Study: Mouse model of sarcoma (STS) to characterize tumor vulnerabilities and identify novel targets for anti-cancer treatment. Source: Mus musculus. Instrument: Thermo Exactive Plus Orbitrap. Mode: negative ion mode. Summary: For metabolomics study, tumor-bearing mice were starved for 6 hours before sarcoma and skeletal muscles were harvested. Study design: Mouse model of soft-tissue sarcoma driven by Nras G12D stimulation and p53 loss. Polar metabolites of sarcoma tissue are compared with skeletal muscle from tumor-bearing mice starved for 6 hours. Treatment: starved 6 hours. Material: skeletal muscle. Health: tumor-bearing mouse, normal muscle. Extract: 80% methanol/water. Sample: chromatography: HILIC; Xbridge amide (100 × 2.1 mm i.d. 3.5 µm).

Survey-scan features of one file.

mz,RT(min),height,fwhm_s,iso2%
114.020,1.57,1.1e4,7,-
126.905,1.60,2.9e5,7,-
277.145,1.60,1.2e5,9,-
279.996,1.60,7.4e4,9,-
116.907,1.60,6.6e4,9,-
118.904,1.60,5.7e4,9,-
218.997,1.60,5.0e4,7,-
217.018,1.60,4.7e4,9,-
817.506,1.60,4.3e4,7,-
120.901,1.60,2.0e4,7,-
274.039,1.60,2.0e4,7,-
183.103,1.60,1.8e4,10,-
237.081,1.60,1.3e4,6,-
155.108,1.60,7.8e3,7,-
122.033,1.60,6.3e3,6,-
207.012,1.62,1.2e5,7,-
201.026,1.62,8.3e4,7,-
127.001,1.62,4.1e4,9,-
819.520,1.62,3.0e4,6,-
196.011,1.62,2.3e4,6,-
172.958,1.62,2.2e4,7,-
223.065,1.62,1.8e4,6,-
72.993,1.62,1.3e4,6,-
111.009,1.62,1.2e4,6,-
202.029,1.64,2.6e5,10,-
146.908,1.64,2.1e5,8,-
94.981,1.64,1.9e5,7,-
447.135,1.64,1.5e5,7,-
137.024,1.64,1.0e5,7,-
148.907,1.64,9.1e4,7,-
112.986,1.64,8.3e4,10,-
334.076,1.64,6.4e4,7,-
103.040,1.64,5.1e4,23,-
119.035,1.64,1.3e4,6,-
155.874,1.64,1.1e4,11,-
157.051,1.64,8.0e3,6,-
254.981,1.67,3.2e5,7,-
239.129,1.67,3.0e5,7,-
134.047,1.67,1.8e5,33,-
771.522,1.67,9.5e4,11,-
171.103,1.67,3.5e4,4,-
243.197,1.67,3.1e4,4,-
185.028,1.67,3.0e4,7,-
155.072,1.67,3.0e4,7,-
103.957,1.67,2.6e4,8,-
157.087,1.67,2.3e4,13,-
361.237,1.69,2.5e5,8,-
249.186,1.69,2.4e5,8,-
153.982,1.69,2.4e5,8,-
265.218,1.69,1.9e5,6,-
239.166,1.69,1.8e5,5,-
315.233,1.69,1.8e5,9,-
195.139,1.69,1.4e5,7,-
171.012,1.69,1.3e5,5,-
247.171,1.69,1.0e5,8,-
154.064,1.69,9.7e4,6,-
223.134,1.69,8.2e4,5,-
211.170,1.69,7.7e4,5,-
112.052,1.71,2.7e5,51,-
375.221,1.71,2.6e5,8,-
533.456,1.71,2.5e5,5,-
239.202,1.71,2.4e5,6,-
236.106,1.71,1.9e5,6,-
555.275,1.71,1.8e5,6,-
123.902,1.71,1.6e5,6,-
180.034,1.71,1.5e5,5,-
319.228,1.71,1.4e5,8,-
321.243,1.71,1.2e5,7,-
71.013,1.71,1.2e5,6,-
583.472,1.71,1.1e5,5,-
557.457,1.71,1.1e5,7,-
71.012,1.71,5.4e4,6,-
197.155,1.73,3.2e5,7,-
209.118,1.73,2.1e5,5,-
221.155,1.73,1.9e5,6,-
185.155,1.73,1.8e5,6,-
351.221,1.73,1.7e5,11,-
213.186,1.73,1.4e5,6,-
531.299,1.73,1.2e5,6,-
70.061,1.73,1.1e5,10,-
745.503,1.73,1.1e5,11,-
213.149,1.73,9.3e4,6,-
507.272,1.75,3.2e5,6,-
253.160,1.75,2.6e5,8,-
286.091,1.75,2.4e5,8,-
169.123,1.75,2.0e5,7,-
411.161,1.75,1.9e5,7,-
511.473,1.75,1.8e5,8,-
337.237,1.75,1.6e5,13,-
314.122,1.75,1.4e5,9,-
161.914,1.75,5.7e4,6,-
333.113,1.75,4.4e4,9,-
115.921,1.75,3.1e4,12,-
83.050,1.75,3.1e4,6,-
233.154,1.77,3.1e5,9,-
110.976,1.77,3.0e5,6,-
306.114,1.77,2.9e5,8,-
404.187,1.77,2.7e5,9,-
377.236,1.77,2.6e5,11,-
116.934,1.77,2.3e5,16,-
